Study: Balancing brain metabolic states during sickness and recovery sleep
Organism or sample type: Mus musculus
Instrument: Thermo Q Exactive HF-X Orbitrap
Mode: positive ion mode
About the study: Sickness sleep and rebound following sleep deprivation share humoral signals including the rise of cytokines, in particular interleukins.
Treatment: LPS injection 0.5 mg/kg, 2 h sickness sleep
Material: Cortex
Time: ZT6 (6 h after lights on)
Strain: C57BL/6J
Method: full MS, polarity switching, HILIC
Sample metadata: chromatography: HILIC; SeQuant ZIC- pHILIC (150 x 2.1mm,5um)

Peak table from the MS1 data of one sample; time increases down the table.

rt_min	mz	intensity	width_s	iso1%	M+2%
16.35	176.8714	3.1e5	10	-	-
16.35	176.8551	2.8e5	15	-	-
16.37	690.6617	3.2e5	14	-	-
16.39	490.7500	6.9e5	17	-	-
16.39	422.7158	4.9e5	16	-	-
16.39	590.7060	4.2e5	16	-	-
16.39	504.6612	4.2e5	16	-	-
16.39	428.7498	3.1e5	16	-	-
16.40	330.7919	6.1e5	17	-	-
16.40	466.7057	3.4e5	15	-	-
16.42	366.7495	1.1e6	16	-	-
16.42	406.7420	2.9e5	20	-	-
16.44	290.8380	4.5e6	19	-	-
16.44	328.7937	2.2e6	18	-	-
16.44	544.7112	3.3e5	9	-	-
16.46	542.7132	9.3e5	9	-	-
16.46	292.8361	8.6e5	20	-	-
16.46	312.8198	8.2e5	10	-	-
16.46	642.6692	3.5e5	9	-	-
16.46	756.6323	2.9e5	7	-	-
16.48	504.7573	1.3e6	8	-	-
16.48	526.7391	5.0e5	8	-	-
16.48	506.7551	3.1e5	8	-	-
16.48	718.6767	3.1e5	8	-	-
16.50	466.8015	1.8e6	8	-	-
16.50	274.8641	1.5e6	9	-	-
16.50	488.7834	7.3e5	8	-	-
16.50	680.7208	6.1e5	8	-	-
16.50	468.7993	3.4e5	10	-	-
16.50	702.7027	2.9e5	7	-	-
16.52	428.8458	2.9e6	10	-	-
16.52	642.7650	8.5e5	8	-	-
16.52	664.7471	5.0e5	8	-	-
16.54	135.1013	2.6e6	12	-	-
16.54	450.8275	1.2e6	9	-	-
16.54	604.8092	1.1e6	9	-	-
16.54	472.8094	4.5e5	8	-	-
16.54	176.9661	4.3e5	17	-	-
16.54	818.7281	3.5e5	7	-	-
16.55	236.9085	2.5e6	16	-	-
16.55	626.7911	8.2e5	9	-	-
16.55	430.8436	4.0e5	11	-	-
16.57	114.0660	4.5e6	37	-	-
16.57	390.8898	2.7e6	26	3	-
16.57	412.8717	2.1e6	19	-	-
16.57	780.7724	4.1e5	10	-	-
16.57	258.8903	3.8e5	15	-	-
16.57	610.8171	3.7e5	20	-	-
16.57	802.7550	3.1e5	10	-	-
16.59	566.8534	1.2e6	34	-	-
16.59	434.8539	5.0e5	18	-	-
16.61	178.9750	7.4e5	19	-	-
16.61	764.7996	4.9e5	25	-	-
16.63	588.8352	1.2e6	23	5	-
16.65	176.9665	5.8e5	11	-	-
16.65	212.0885	3.1e5	18	-	-
16.67	396.8979	9.4e5	47	-	-
16.67	98.9839	9.3e5	29	-	-
16.67	176.9893	5.2e5	14	-	-
16.67	176.9513	4.8e5	20	-	-
16.69	220.9346	9.8e5	36	-	-
16.71	104.0703	4.5e6	17	-	-
16.71	742.8168	7.8e5	44	-	-
16.76	374.9160	4.5e6	148	3	-
16.76	130.0496	2.6e6	48	-	-
16.76	135.1013	2.5e6	18	-	-
16.76	158.9604	1.9e6	23	-	-
16.76	152.1278	1.6e6	54	-	-
16.76	143.1064	1.3e6	366	-	-
16.76	572.8613	7.8e5	44	-	-
16.76	176.9664	6.3e5	15	-	-
16.76	212.0887	4.0e5	20	-	-
16.76	748.8263	3.5e5	38	-	-
16.86	212.0893	4.0e5	25	-	-
16.86	193.9925	2.7e5	25	-	-
16.89	308.0901	6.9e5	150	-	-
16.91	176.9667	5.8e5	18	-	-
16.95	124.0966	2.5e6	15	-	-
16.97	194.0841	4.5e6	50	-	-
16.97	217.9973	4.0e6	51	-	-
16.97	212.1189	3.5e5	62	-	-
16.99	176.9735	1.1e6	6	-	-
16.99	177.9749	6.5e5	5	-	-
16.99	212.0994	3.8e5	32	-	-
17.02	98.9839	9.1e5	11	-	-
17.04	214.9265	4.3e6	36	-	-
17.04	550.8795	2.6e6	143	-	-
17.04	158.9603	2.3e6	19	-	-
17.06	212.1005	4.2e5	41	-	-
17.08	176.9885	4.4e5	30	-	-
17.10	124.0965	2.1e6	3	-	-
17.10	195.0874	3.8e5	181	-	-
17.12	176.9664	6.7e5	24	-	-
17.12	212.0887	5.0e5	16	-	-
17.12	212.0896	3.8e5	11	-	-
17.12	352.9213	3.1e5	32	-	-
17.16	135.1012	2.8e6	24	-	-
17.16	86.0598	1.2e6	14	-	-
17.16	726.8445	9.0e5	108	-	-
17.16	902.8072	3.2e5	89	-	-
17.17	193.9921	2.8e5	12	-	-
17.19	124.0965	2.6e6	7	-	-
17.19	574.8249	3.8e5	110	-	-
17.21	119.0853	2.8e5	35	-	-
17.23	111.1166	1.3e6	511	-	-
17.23	352.9467	2.9e5	25	-	-
17.27	114.0659	4.0e6	15	-	-
17.27	176.9667	5.9e5	28	-	-
17.29	193.9924	2.9e5	30	-	-
17.29	194.0016	2.8e5	48	-	-
17.34	280.9929	8.9e5	158	-	-
17.34	176.9897	6.1e5	62	-	-
17.34	193.9931	2.7e5	8	-	-
17.36	132.1016	2.3e6	6	-	-
17.36	124.0867	9.3e5	19	8	-
17.40	212.0690	3.4e5	21	-	-
17.42	217.9973	4.7e6	44	-	-
17.42	114.0660	4.3e6	14	-	-
17.42	177.9741	8.8e5	123	-	-
17.44	530.9018	2.8e5	129	-	-
17.46	86.0598	1.3e6	18	-	-
17.46	195.0008	3.9e5	156	-	-
17.48	143.1064	1.4e6	36	-	-
17.48	176.9664	6.3e5	16	-	-
17.49	176.9770	3.1e5	16	-	-
17.51	135.1012	2.5e6	9	-	-
17.53	158.9603	2.4e6	63	-	-
17.57	114.0660	4.2e6	7	-	-
17.57	136.0213	1.6e6	65	-	-
17.57	212.0886	4.0e5	20	-	-
17.57	352.9214	3.2e5	59	-	-
17.59	193.9926	2.8e5	14	-	-
17.61	176.9667	6.0e5	17	-	-
17.63	369.9607	9.3e5	145	-	-
17.64	130.0496	2.9e6	11	-	-
17.66	176.9667	6.8e5	12	-	-
17.66	212.0892	4.5e5	17	-	-
17.66	196.0016	4.2e5	156	-	-
17.68	212.1194	3.9e5	60	-	-
17.74	130.0496	2.7e6	7	-	-
17.74	124.0965	2.1e6	6	-	-
17.76	176.9528	4.6e5	57	-	-
17.78	104.0703	5.1e6	25	-	-
17.78	114.0659	4.5e6	6	-	-
17.78	132.1016	2.5e6	47	-	-
17.78	124.0867	9.0e5	85	-	-
17.78	880.8245	7.0e5	130	-	-
17.78	415.9298	3.2e5	145	-	-
17.81	352.9463	3.3e5	60	-	-
17.81	88.2329	3.1e5	144	-	-
17.83	114.0660	3.9e6	5	-	-
17.83	176.9753	7.3e5	55	-	-
17.83	194.0026	3.2e5	152	-	-
17.85	129.1271	3.6e5	200	-	-
17.87	130.0496	2.9e6	7	-	-
17.87	143.1064	1.5e6	87	-	-
17.87	355.0687	1.5e6	167	-	-
17.87	373.0969	1.1e6	165	-	-
17.87	388.1265	8.4e5	162	-	-
17.87	257.9769	4.4e5	158	-	-
17.87	356.0677	3.5e5	55	-	-
17.87	217.1793	3.2e5	170	-	-
17.93	193.9922	2.9e5	23	-	-
17.96	176.9664	6.2e5	25	-	-
17.98	130.0496	2.9e6	18	-	-
18.00	114.0660	4.2e6	9	-	-
18.00	354.9383	9.6e5	143	-	-
18.02	176.9740	1.1e6	18	-	-
18.02	353.9374	9.8e5	144	-	-
18.04	352.9212	3.4e5	18	-	-
18.06	212.0887	4.7e5	27	-	-
18.08	164.0665	3.1e5	79	-	-
18.15	114.0659	3.9e6	5	-	-
18.19	176.9886	3.7e5	28	-	-
18.23	193.9924	2.8e5	39	-	-
18.25	352.9216	3.3e5	27	-	-
18.26	212.0891	4.9e5	27	-	-
18.26	214.0986	4.5e5	164	-	-
18.28	130.0496	4.1e6	6	-	-
18.30	114.0660	4.7e6	23	-	-
18.30	176.0551	1.9e6	11	-	-
18.32	104.0703	4.5e6	16	-	-
18.34	552.8432	1.6e6	134	-	-
18.34	212.1006	5.5e5	126	-	-
18.36	199.9867	1.2e6	147	-	-
18.36	176.9752	5.9e5	26	-	-
18.36	212.0703	4.2e5	82	-	-
18.41	176.0551	3.1e6	6	-	-
18.43	704.8610	2.2e6	136	-	-
18.47	98.9839	1.1e6	44	-	-
18.47	176.9754	7.4e5	28	-	-
18.47	352.9469	3.6e5	64	-	-
18.49	86.0598	1.2e6	12	-	-
18.51	130.0496	4.6e6	15	-	-
18.51	176.9897	5.9e5	68	-	-
18.51	212.0893	4.2e5	21	-	-
18.51	111.0802	3.7e5	511	-	-
18.53	104.0703	5.6e6	8	-	-
18.53	114.0660	4.5e6	16	-	-
18.53	135.1012	3.0e6	57	-	-
